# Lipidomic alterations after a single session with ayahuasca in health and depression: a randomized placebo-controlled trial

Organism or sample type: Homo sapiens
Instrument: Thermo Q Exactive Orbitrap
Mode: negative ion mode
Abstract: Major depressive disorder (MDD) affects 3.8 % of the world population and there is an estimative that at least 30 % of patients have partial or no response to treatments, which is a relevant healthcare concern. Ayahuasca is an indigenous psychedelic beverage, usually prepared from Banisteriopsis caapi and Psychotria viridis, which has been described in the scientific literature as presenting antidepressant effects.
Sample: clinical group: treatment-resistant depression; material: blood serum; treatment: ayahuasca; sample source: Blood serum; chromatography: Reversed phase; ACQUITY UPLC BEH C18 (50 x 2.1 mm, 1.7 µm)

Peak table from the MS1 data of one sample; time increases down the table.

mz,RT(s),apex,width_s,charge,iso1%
826.5978,545,2.4e5,28,-,-
301.1658,545,2.1e5,15,-,-
248.0801,545,1.7e5,7,-,-
331.1764,545,1.6e5,6,-,-
268.9013,545,1.5e5,6,-,-
558.3011,545,1.5e5,9,-,-
597.2181,545,2.0e5,25,-,-
394.9812,545,1.9e5,3,-,-
561.3255,545,1.6e5,10,-,-
658.3726,545,1.3e5,6,-,-
476.9850,546,1.9e5,11,-,-
358.9459,546,1.5e5,4,-,-
625.2870,546,1.4e5,12,-,-
418.3263,546,1.4e5,11,-,-
269.0132,546,1.3e5,19,-,-
361.1869,546,1.2e5,12,-,-
603.3066,547,2.4e5,54,-,-
336.9645,547,1.8e5,13,-,-
200.1737,547,1.8e5,17,-,-
347.1712,547,1.4e5,5,-,-
279.0393,547,1.3e5,4,-,-
285.2072,547,1.3e5,6,-,-
545.0144,548,1.6e5,5,-,-
547.2963,548,4.2e5,13,-,-
200.9451,548,2.0e5,15,-,-
112.0017,548,1.8e5,4,-,-
256.9460,548,1.8e5,14,-,-
377.0037,548,1.6e5,8,-,-
157.0506,548,1.6e5,19,-,-
647.5109,548,1.4e5,7,-,-
495.3179,548,1.4e5,16,-,-
887.5637,548,1.2e5,4,-,-
116.4532,548,1.2e5,5,-,-
202.0294,549,3.9e5,10,-,-
621.2079,549,2.3e5,5,-,-
300.2626,549,2.0e5,14,-,-
364.9855,549,1.9e5,22,-,-
695.2469,549,1.9e5,17,-,-
463.3281,549,1.8e5,43,-,-
687.3087,549,1.5e5,4,-,-
201.0769,549,1.4e5,9,-,-
393.1709,549,1.4e5,18,-,-
371.1703,549,1.3e5,10,-,-
546.2873,549,1.2e5,7,-,-
187.1340,549,1.2e5,13,-,-
776.6154,550,2.1e5,8,-,-
839.5735,550,1.8e5,8,-,-
446.2606,550,1.5e5,11,-,-
371.2077,550,1.3e5,9,-,-
693.2473,550,4.2e5,36,-,-
228.0455,550,2.2e5,30,-,-
433.3163,550,2.2e5,19,-,-
411.3483,550,1.6e5,15,-,-
635.5631,550,1.4e5,7,-,-
197.3094,550,9.9e4,7,-,-
495.3374,551,3.6e5,64,-,-
465.0341,551,3.6e5,6,-,-
868.6077,551,3.3e5,22,-,-
586.3336,551,2.7e5,17,-,-
146.0247,551,2.4e5,25,-,-
588.3072,551,2.0e5,20,-,-
840.5766,551,2.0e5,10,-,-
271.2280,551,2.0e5,16,-,-
457.9985,551,1.7e5,22,-,-
365.3427,551,1.6e5,4,-,-
123.9019,551,1.5e5,6,-,-
548.2978,552,1.7e5,14,-,-
445.2435,552,1.2e5,9,-,-
209.9691,552,1.2e5,12,-,-
551.3432,552,1.1e5,5,-,-
313.2386,552,1.1e5,21,-,-
294.1793,552,1.0e5,7,-,-
259.1189,553,1.6e5,8,-,-
203.0295,553,1.5e5,6,-,-
159.1026,553,1.4e5,8,-,-
465.0480,553,2.1e5,6,-,-
684.5973,553,1.8e5,30,-,-
408.8694,553,1.6e5,7,-,-
391.3057,553,1.6e5,10,-,-
541.3480,554,1.8e5,8,-,-
428.9154,554,1.5e5,11,-,-
148.9701,554,1.1e5,5,-,-
616.2722,555,2.9e5,42,-,-
496.3407,555,1.9e5,7,-,-
301.0109,555,1.3e5,9,-,-
364.8889,555,1.2e5,5,-,-
178.0953,555,1.1e5,5,-,-
137.0275,556,3.7e5,14,-,-
863.5646,556,2.5e5,7,1,65
465.2538,556,2.1e5,10,-,-
301.1294,556,1.1e5,4,-,-
125.0972,556,1.9e5,56,-,-
421.2912,556,1.6e5,7,-,-
341.1963,556,1.5e5,35,-,-
123.9021,556,1.4e5,5,-,-
141.0921,556,1.3e5,19,-,-
354.0140,556,1.2e5,12,-,-
253.1446,556,1.0e5,6,-,-
116.4532,556,9.8e4,4,-,-
213.1133,556,9.2e4,6,-,-
336.9100,557,1.9e5,19,-,-
642.5428,557,1.5e5,11,-,-
229.1081,557,1.4e5,6,-,-
331.1763,557,1.1e5,9,-,-
639.5684,558,3.9e5,11,1,39
300.0812,558,1.9e5,14,-,-
327.2540,558,1.6e5,7,-,-
562.2892,558,1.5e5,25,-,-
549.2959,558,1.2e5,4,-,-
659.5499,558,1.0e5,13,-,-
229.1446,558,1.4e5,16,-,-
692.3377,558,1.3e5,5,-,-
391.3055,558,1.0e5,6,-,-
156.0048,558,9.7e4,4,-,-
588.3067,559,1.5e5,9,-,-
379.2525,559,1.3e5,4,-,-
413.2190,559,1.1e5,5,-,-
301.9809,559,1.0e5,5,-,-
141.0109,560,2.6e5,9,-,-
216.9181,560,1.8e5,38,-,-
122.0329,560,1.7e5,10,-,-
387.3299,560,1.6e5,12,-,-
165.0407,560,1.4e5,8,-,-
731.4784,560,1.3e5,5,-,-
203.0298,561,2.5e5,43,-,-
156.9984,561,1.7e5,38,-,-
155.1078,561,1.6e5,29,-,-
196.9943,561,1.5e5,18,-,-
204.0264,561,1.4e5,7,-,-
465.5815,561,2.1e5,4,-,-
224.9930,561,1.7e5,6,-,-
445.2076,561,1.3e5,7,-,-
437.2762,561,1.1e5,4,-,-
283.1554,562,1.1e5,5,-,-
743.2945,563,2.0e5,6,-,-
377.0040,563,1.4e5,16,-,-
213.0154,563,1.3e5,29,-,-
508.4806,563,1.1e5,5,-,-
568.9470,563,1.0e5,9,-,-
364.8888,563,1.0e5,9,-,-
532.2865,563,9.1e4,7,-,-
803.2624,563,1.8e5,26,-,-
354.0139,563,1.8e5,12,-,-
563.2754,563,1.7e5,11,-,-
449.0986,563,1.5e5,18,-,-
693.3012,563,1.4e5,6,-,-
461.2401,563,1.4e5,9,-,-
157.0505,563,1.3e5,48,-,-
642.2630,563,1.2e5,3,-,-
765.3408,563,1.2e5,9,-,-
393.1710,563,1.2e5,6,-,-
336.9646,564,1.3e5,5,-,-
392.9049,564,1.2e5,5,-,-
466.2748,565,2.3e5,6,-,-
217.0869,565,1.8e5,5,-,-
431.0300,565,1.4e5,7,-,-
127.0764,565,1.1e5,10,-,-
497.3159,566,2.9e5,15,-,-
174.9924,566,2.0e5,73,-,-
149.0094,566,1.4e5,4,-,-
141.0617,566,1.2e5,27,-,-
303.1815,566,1.0e5,9,-,-
892.6071,566,3.1e5,20,-,-
227.1654,566,2.0e5,64,-,-
802.2657,566,1.3e5,19,-,-
437.2765,566,1.2e5,5,-,-
141.0225,567,2.5e5,19,-,-
471.2906,567,2.3e5,15,-,-
199.1340,567,2.0e5,20,-,-
331.1399,567,2.0e5,54,-,-
132.8679,567,1.9e5,64,-,-
201.0769,567,1.8e5,37,-,-
328.9589,567,1.5e5,3,-,-
178.0954,567,1.4e5,23,-,-
243.1603,567,1.3e5,12,-,-
479.3747,567,1.3e5,12,-,-
517.2790,567,1.2e5,9,-,-
169.0170,567,1.1e5,5,-,-
264.9463,568,1.6e5,35,-,-
301.0106,568,1.2e5,10,-,-
333.1555,568,1.1e5,4,-,-
346.8785,568,1.1e5,14,-,-
145.0869,568,1.0e5,5,-,-
276.9432,568,8.9e4,6,-,-
271.2282,569,1.6e5,22,-,-
418.9135,569,1.2e5,8,-,-
241.1807,569,1.0e5,14,-,-
267.2330,569,9.0e4,15,-,-
127.0401,569,1.4e5,23,-,-
227.1290,569,1.4e5,20,-,-
255.1240,569,1.2e5,10,-,-
245.9971,569,1.2e5,15,-,-
363.2025,569,1.0e5,6,-,-
203.9827,570,2.2e5,27,-,-
428.9154,570,1.5e5,7,-,-
113.0609,570,1.2e5,4,-,-
482.2975,570,9.7e4,6,-,-
361.1869,571,1.4e5,16,-,-
225.1133,571,1.3e5,6,-,-
371.1708,571,1.2e5,6,-,-
217.0141,571,3.8e5,9,-,-
360.0168,571,1.9e5,70,-,-
633.3258,571,1.4e5,9,-,-
665.5830,571,1.4e5,9,-,-
387.3299,571,1.3e5,19,-,-
259.1188,571,1.2e5,5,-,-
478.9863,571,9.3e4,10,-,-
920.6315,572,1.8e5,6,-,-
537.3892,572,1.6e5,6,-,-
141.0101,572,1.5e5,7,-,-
392.9054,572,1.3e5,10,-,-
134.8652,572,1.2e5,9,-,-
614.9848,572,1.2e5,6,-,-
445.2438,572,9.6e4,27,-,-
291.0079,572,9.5e4,5,-,-
178.1238,572,9.3e4,6,-,-
313.1293,572,9.0e4,7,-,-
893.6107,573,1.7e5,35,-,-
311.9020,573,1.4e5,10,-,-
375.2937,573,1.3e5,11,-,-
173.0456,573,1.1e5,7,-,-
623.5623,573,1.1e5,7,-,-
869.6096,573,9.7e4,8,-,-
642.5429,573,7.8e4,6,-,-
217.0896,574,1.7e5,45,-,-
112.0016,574,1.4e5,38,-,-
375.1663,574,1.3e5,17,-,-
369.3013,574,1.1e5,10,-,-
687.3083,574,1.6e5,4,-,-
186.1137,574,1.3e5,16,-,-
558.3024,574,1.2e5,8,-,-
459.2607,574,1.1e5,6,-,-
486.3098,575,1.4e5,21,-,-
289.1293,575,1.2e5,7,-,-
387.2027,576,1.6e5,46,-,-
268.9015,576,1.4e5,30,-,-
465.4309,576,1.4e5,18,-,-
278.0008,576,1.4e5,13,-,-
182.9886,576,1.3e5,9,-,-
192.1394,576,1.3e5,26,-,-
226.1450,576,1.1e5,10,-,-
343.1761,576,1.1e5,17,-,-
358.9461,576,1.1e5,7,-,-
215.1652,576,8.8e4,9,-,-
141.0112,577,2.3e5,13,-,-
364.8891,577,1.5e5,28,-,-
333.1555,577,1.1e5,10,-,-
301.9807,578,1.1e5,12,-,-
227.0925,578,9.1e4,4,-,-
407.1873,578,8.0e4,4,-,-
153.0921,578,8.0e4,5,-,-
169.9288,579,3.2e5,57,-,-
547.2960,579,1.5e5,4,-,-
241.1446,579,1.4e5,63,-,-
285.2710,579,1.4e5,11,-,-
619.3262,579,1.3e5,9,-,-
163.0400,579,1.1e5,9,-,-
597.3494,579,1.1e5,3,-,-
399.2386,579,1.0e5,6,-,-
418.3259,579,8.9e4,9,-,-
301.1657,579,1.4e5,30,-,-
276.9315,579,1.3e5,26,-,-
173.0819,579,1.2e5,49,-,-
574.9658,579,1.2e5,5,-,-
317.1968,579,1.1e5,9,-,-
816.5772,579,7.7e4,4,-,-
419.2289,580,1.2e5,11,-,-
299.1865,580,9.0e4,7,-,-
113.0609,581,1.5e5,12,-,-
579.5351,581,1.4e5,17,-,-
275.1503,581,1.1e5,12,-,-
802.2648,581,1.0e5,9,-,-
309.0320,581,1.0e5,8,-,-
344.9990,581,9.8e4,9,-,-
690.3644,581,8.7e4,9,-,-
637.3059,581,1.8e5,22,-,-
327.2541,581,1.6e5,27,-,-
280.9743,581,1.5e5,47,-,-
361.0122,581,1.5e5,18,-,-
378.9850,581,1.3e5,34,-,-
375.2027,581,1.2e5,21,-,-
331.1764,581,1.2e5,13,-,-
187.1340,581,1.1e5,13,-,-
221.0666,581,9.6e4,9,-,-
209.0673,581,9.5e4,8,-,-
475.2544,582,1.5e5,10,-,-
122.0329,582,1.3e5,13,-,-
743.2941,582,1.1e5,6,-,-
407.2822,582,1.1e5,4,-,-
270.2524,582,1.1e5,14,-,-
853.5903,582,1.0e5,6,-,-
313.1298,582,1.0e5,7,-,-
305.1608,582,9.9e4,7,-,-
379.0037,582,8.8e4,5,-,-
431.0303,583,1.3e5,6,-,-
413.2207,583,1.2e5,4,-,-
535.3859,583,1.1e5,6,-,-
407.2653,583,1.1e5,14,-,-
551.3626,583,1.1e5,6,-,-
216.0045,583,1.0e5,8,-,-
588.3066,583,8.1e4,7,-,-
328.9590,584,1.7e5,33,-,-
168.0301,584,1.4e5,13,-,-
687.3096,584,1.4e5,11,-,-
463.3285,584,1.1e5,5,-,-
216.9889,584,1.7e5,8,-,-
363.0427,584,1.4e5,6,-,-
289.1294,584,9.7e4,4,-,-
510.9184,584,8.1e4,7,-,-
353.3425,585,2.8e5,22,-,-
465.3352,585,1.6e5,4,-,-
512.3271,585,1.2e5,4,-,-
156.0050,585,1.2e5,13,-,-
134.8653,585,1.2e5,9,-,-
287.9115,586,1.1e5,33,-,-
327.1452,586,1.0e5,7,-,-
123.9020,587,2.1e5,36,-,-
126.9051,587,1.4e5,12,-,-
221.9994,587,1.2e5,12,-,-
173.0455,587,1.1e5,8,-,-
219.9992,587,1.1e5,10,-,-
509.3157,587,1.0e5,8,-,-
315.1815,587,9.6e4,6,-,-
301.2023,587,8.2e4,4,-,-
457.9988,587,1.7e5,21,-,-
441.0179,587,1.6e5,23,-,-
227.1290,587,1.2e5,15,-,-
194.9281,587,1.1e5,5,-,-
313.2384,587,1.0e5,8,-,-
478.9863,587,9.0e4,12,-,-
457.2448,587,8.8e4,9,-,-
216.9944,588,3.1e5,5,-,-
127.0401,588,1.8e5,24,-,-
562.2892,588,1.1e5,7,-,-
614.9848,588,9.7e4,4,-,-
313.9311,589,3.0e5,56,-,-
159.1026,589,1.2e5,24,-,-
197.9632,589,1.1e5,17,-,-
336.9519,590,1.2e5,22,-,-
285.1346,590,1.1e5,9,-,-
415.1975,590,8.6e4,9,-,-
503.2860,590,7.3e4,6,-,-
526.3313,590,1.3e5,6,-,-
131.0713,590,1.0e5,14,-,-
142.0120,590,9.6e4,6,-,-
475.2547,591,1.4e5,7,-,-
377.0039,591,1.4e5,21,-,-
113.0609,591,1.3e5,5,-,-
413.2201,591,1.0e5,8,-,-
733.5497,592,2.0e5,17,-,-
252.9788,592,1.2e5,11,-,-
241.1809,592,1.1e5,18,-,-
828.2814,592,1.0e5,7,-,-
285.2710,592,1.3e5,9,-,-
461.2399,592,1.3e5,6,-,-
361.1869,592,1.2e5,10,-,-
681.3016,592,1.1e5,7,-,-
229.0447,592,1.0e5,4,-,-
226.1448,592,8.8e4,11,-,-
209.9690,593,1.8e5,39,-,-
471.2912,594,1.2e5,9,-,-
642.2643,594,1.2e5,8,-,-
433.2084,594,1.1e5,4,-,-
346.8786,594,9.4e4,6,-,-
271.1918,594,8.8e4,7,-,-
245.9972,595,1.3e5,10,-,-
245.1031,595,1.3e5,15,-,-
313.1294,595,1.1e5,11,-,-
202.0294,595,2.2e5,4,-,-
229.1443,595,1.4e5,13,-,-
204.0264,595,1.2e5,30,-,-
333.1557,595,1.1e5,9,-,-
122.0328,595,1.0e5,6,-,-
127.0765,595,9.6e4,12,-,-
429.2126,595,8.9e4,11,-,-
345.2285,595,8.6e4,6,-,-
758.5788,596,1.7e5,4,-,-
520.2420,596,1.4e5,12,-,-
248.0799,596,1.3e5,22,-,-
341.1962,596,1.3e5,7,-,-
221.0667,596,1.1e5,6,-,-
163.0402,596,9.6e4,7,-,-
257.2396,597,1.6e5,8,-,-
173.1182,597,1.3e5,46,-,-
619.5672,597,1.2e5,12,-,-
229.1079,597,9.0e4,9,-,-
216.9941,598,3.4e5,12,-,-
471.2810,598,2.3e5,7,-,-
407.2655,598,1.5e5,5,-,-
472.9169,598,1.5e5,9,-,-
558.3040,598,1.4e5,9,-,-
453.3950,598,1.3e5,9,-,-
313.2385,598,1.2e5,7,-,-
298.2468,598,1.2e5,15,-,-
268.9016,598,1.4e5,8,-,-
644.5581,599,3.1e5,11,-,-
467.2862,599,1.7e5,9,-,-
149.0094,599,1.3e5,4,-,-
309.0317,599,1.2e5,3,-,-
677.2908,599,1.2e5,8,-,-
